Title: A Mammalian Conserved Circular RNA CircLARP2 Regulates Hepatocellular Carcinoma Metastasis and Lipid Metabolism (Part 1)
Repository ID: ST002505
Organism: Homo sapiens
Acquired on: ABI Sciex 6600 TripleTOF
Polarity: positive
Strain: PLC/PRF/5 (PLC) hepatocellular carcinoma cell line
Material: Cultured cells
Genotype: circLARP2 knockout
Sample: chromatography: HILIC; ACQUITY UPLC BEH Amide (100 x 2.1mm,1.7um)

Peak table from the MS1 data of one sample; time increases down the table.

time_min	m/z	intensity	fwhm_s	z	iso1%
10.65	1492.1646	6.8e6	10	-	-
10.65	795.5629	5.8e6	7	-	-
10.66	1596.1905	1.1e7	5	1	100
10.66	1557.1958	9.0e6	18	-	-
10.67	1578.1446	2.8e7	6	1	106
10.67	757.6220	8.6e6	6	-	-
10.67	1623.2092	7.5e6	7	-	-
10.67	1577.1543	6.7e6	5	-	-
10.68	791.5604	2.8e7	14	-	-
10.68	818.5678	1.1e7	6	1	55
10.68	712.5260	7.0e6	8	-	-
10.68	607.5552	5.6e6	11	-	-
10.69	601.5173	9.6e6	6	-	-
10.69	217.9703	4.4e6	3	-	-
10.69	490.4967	2.6e6	6	-	-
10.71	742.5368	2.0e7	7	1	60
10.71	502.4970	1.9e7	6	-	-
10.71	1576.2089	1.4e7	7	-	-
10.72	863.6325	1.3e7	8	1	32
10.72	1622.2083	5.9e6	7	-	-
10.72	785.5858	4.2e6	21	-	-
10.72	252.2679	2.8e6	3	-	-
10.72	282.2782	7.4e6	5	-	-
10.72	1493.1681	6.6e6	4	-	-
10.73	1524.1380	3.3e6	4	1	92
10.74	1518.1815	1.9e7	6	1	85
10.74	503.5005	8.1e6	6	-	-
10.74	1582.2136	8.0e6	5	-	-
10.74	522.3543	4.1e6	4	-	-
10.74	780.5883	3.6e6	5	-	-
10.74	862.6299	1.9e7	12	-	-
10.74	747.5703	6.2e6	11	-	-
10.74	735.6014	3.8e6	5	-	-
10.74	597.5216	2.4e6	7	-	-
10.76	738.5413	2.7e7	7	1	52
10.76	773.5849	7.9e6	13	-	-
10.76	746.5983	7.3e6	5	-	-
10.76	1545.1977	7.0e6	9	-	-
10.76	1562.1551	6.4e6	4	1	95
10.76	1607.2110	5.8e6	16	-	-
10.76	1584.2112	3.2e6	10	-	-
10.76	731.5743	7.5e6	8	-	-
10.76	806.6042	5.9e6	7	1	64
10.76	730.5374	5.1e6	18	1	61
10.76	643.5641	4.3e6	5	-	-
10.76	589.5180	2.8e6	4	-	-
10.78	627.5331	2.1e7	5	-	-
10.78	764.5570	2.0e7	6	1	29
10.78	700.5263	1.7e7	15	-	-
10.78	1537.1365	1.1e7	9	1	51
10.78	784.5808	7.0e6	22	-	-
10.78	731.6062	5.7e6	16	-	-
10.78	804.5762	4.6e6	7	-	-
10.78	1496.1581	4.5e6	6	-	-
10.78	1486.1144	3.7e6	6	-	-
10.78	674.5093	2.9e6	4	-	-
10.79	888.6455	2.1e7	7	1	63
10.79	808.6199	2.0e7	8	1	56
10.79	716.5565	4.7e6	15	-	-
10.79	494.5648	4.2e6	7	-	-
10.79	510.2967	2.6e6	4	-	-
10.80	692.5213	2.0e7	6	1	38
10.80	1604.1969	1.8e7	7	1	100
10.80	844.6193	1.7e7	8	1	45
10.80	772.5785	1.3e7	13	-	-
10.80	551.5020	1.2e7	6	1	33
10.80	1578.1789	1.0e7	6	1	80
10.80	1544.1959	7.6e6	9	-	-
10.80	364.2601	5.9e6	12	-	-
10.80	1566.1792	5.8e6	6	1	102
10.80	783.5696	5.4e6	14	-	-
10.80	1528.1606	5.4e6	7	-	-
10.80	936.6497	4.8e6	6	-	-
10.80	1570.1803	4.6e6	7	-	-
10.80	1517.1664	4.1e6	5	-	-
10.80	743.5750	3.7e6	10	-	-
10.80	615.5329	2.6e6	7	-	-
10.81	1598.2076	2.2e7	9	1	98
10.81	1508.1626	1.5e7	8	1	77
10.81	802.5724	1.2e7	7	1	60
10.81	609.5225	1.1e7	9	1	44
10.81	387.2882	4.7e6	8	-	-
10.81	817.5765	4.0e6	11	-	-
10.81	266.2836	2.6e6	4	-	-
10.82	908.6196	1.8e7	7	1	58
10.82	1630.2082	3.7e6	4	1	124
10.82	1497.1634	3.6e6	4	-	-
10.84	1554.1794	1.1e7	7	1	141
10.84	1583.2144	7.9e6	11	-	-
10.84	1529.1643	5.4e6	7	-	-
10.84	1625.2273	3.4e6	4	-	-
10.84	1593.2030	3.3e6	5	-	-
10.84	1516.1633	2.5e6	7	-	-
10.85	1560.1928	2.7e7	10	1	94
10.85	891.5932	1.3e7	6	1	63
10.85	1600.2146	1.2e7	8	1	31
10.85	1581.1986	8.6e6	14	-	-
10.85	1586.2058	8.0e6	8	-	-
10.85	834.5963	6.8e6	10	1	58
10.85	756.5518	6.7e6	11	1	66
10.85	1542.1785	5.7e6	10	1	97
10.85	1588.2102	5.5e6	7	-	-
10.85	834.6355	4.3e6	11	-	-
10.85	1513.1344	4.3e6	7	-	-
10.85	1466.1082	3.6e6	10	-	-
10.85	1487.1192	3.4e6	4	-	-
10.86	546.5233	1.4e7	7	-	-
10.86	816.5734	8.6e6	12	-	-
10.86	745.6224	8.4e6	7	1	43
10.86	1609.1230	4.7e6	4	1	102
10.86	1469.0776	3.8e6	4	-	-
10.87	585.5227	6.2e6	6	-	-
10.89	740.5178	1.2e7	6	1	57
10.89	1587.2087	7.2e6	7	-	-
10.89	874.6295	4.5e6	5	-	-
10.90	710.5911	2.0e7	6	1	46
10.90	1492.1308	1.6e7	6	1	88
10.90	1478.1126	1.5e7	6	1	65
10.90	758.5669	1.2e7	23	-	-
10.90	548.5388	1.0e7	6	1	49
10.90	848.6140	7.3e6	6	1	71
10.90	547.5266	6.9e6	5	-	-
10.90	1444.0701	6.0e6	5	1	71
10.90	564.5339	4.6e6	4	-	-
10.90	1569.1967	3.9e6	10	1	94
10.91	680.4784	2.9e7	6	1	53
10.91	736.5410	2.2e7	6	1	45
10.91	728.6018	1.2e7	6	1	46
10.91	496.2684	5.6e6	5	-	-
10.91	692.5556	3.3e6	6	-	-
10.91	1467.1159	3.1e6	6	-	-
10.91	1380.9792	3.1e6	3	-	-
10.92	723.5094	2.0e7	6	1	41
10.92	551.3273	1.4e7	6	1	39
10.92	1342.9237	4.6e6	3	1	119
10.92	339.2886	4.2e6	19	-	-
10.92	313.2728	3.6e6	11	-	-
10.93	1504.1298	2.8e7	7	1	82
10.93	688.5257	2.7e7	6	1	46
10.93	308.2938	1.1e7	11	-	-
10.93	1456.0697	4.3e6	4	-	-
10.93	832.6188	4.2e6	8	-	-
10.93	1516.1151	4.2e6	8	-	-
10.94	1530.1480	1.6e7	8	-	-
10.94	495.2648	1.0e7	7	-	-
10.94	1532.1574	7.6e6	7	1	42
10.95	824.6113	1.6e7	8	1	63
10.95	1554.1453	1.5e7	6	1	91
10.95	1542.1431	1.2e7	6	1	88
10.95	1528.1289	6.8e6	7	-	-
10.95	759.5709	6.7e6	27	-	-
10.95	703.5724	4.3e6	18	-	-
10.95	439.2023	3.0e6	6	-	-
10.97	1494.1605	5.9e6	4	-	-
10.98	1562.1090	6.7e6	4	1	89
10.99	1504.1651	2.3e7	6	1	89
10.99	714.5410	1.1e7	9	1	43
10.99	1478.1492	8.3e6	6	1	94
10.99	330.2783	3.8e6	5	-	-
10.99	1594.2100	3.5e6	8	-	-
11.00	653.5488	2.6e7	7	1	56
11.00	740.5529	7.2e6	12	1	50
11.00	850.6290	6.3e6	13	1	61
11.00	341.3043	5.3e6	8	-	-
11.00	806.5660	4.3e6	14	-	-
11.00	1471.0920	3.0e6	12	-	-
11.01	657.5806	1.2e7	8	1	53
11.01	766.5333	7.4e6	12	-	-
11.01	1581.1719	4.8e6	8	-	-
11.01	585.5227	2.9e6	4	-	-
11.02	478.3285	3.8e6	6	-	-
11.02	217.9674	3.6e6	4	-	-
11.02	876.6458	3.1e6	8	-	-
11.02	1484.9306	2.7e6	3	-	-
11.03	1530.1808	2.5e7	6	1	97
11.03	1466.9072	2.3e7	6	1	93
11.03	1493.1713	1.9e7	8	-	-
11.03	1466.1573	7.0e6	6	1	48
11.06	798.6277	2.3e7	10	1	18
11.06	791.5672	4.1e6	9	-	-
11.06	767.5364	3.0e6	10	-	-
11.07	797.5833	4.2e6	12	-	-
11.07	217.9712	3.6e6	10	-	-
11.09	829.6761	1.1e7	7	1	57
11.09	1440.8919	1.0e7	7	1	68
11.09	813.6637	3.4e6	9	-	-
11.09	480.3438	2.5e6	10	-	-
11.10	766.5700	2.7e7	6	1	46
11.10	1556.1976	2.6e7	6	1	93
11.10	1538.1834	1.3e7	6	1	73
11.10	1566.2113	1.0e7	8	1	84
11.10	1564.1949	7.3e6	12	1	81
11.10	1582.2087	7.0e6	7	1	98
11.10	803.6626	4.0e6	6	-	-
11.10	813.6523	2.9e6	4	-	-
11.12	537.5346	1.2e7	6	1	34
11.12	504.3435	5.2e6	8	-	-
11.14	645.5800	7.5e6	7	-	-
11.14	792.5843	7.1e6	13	-	-
11.14	282.2784	3.5e6	5	-	-
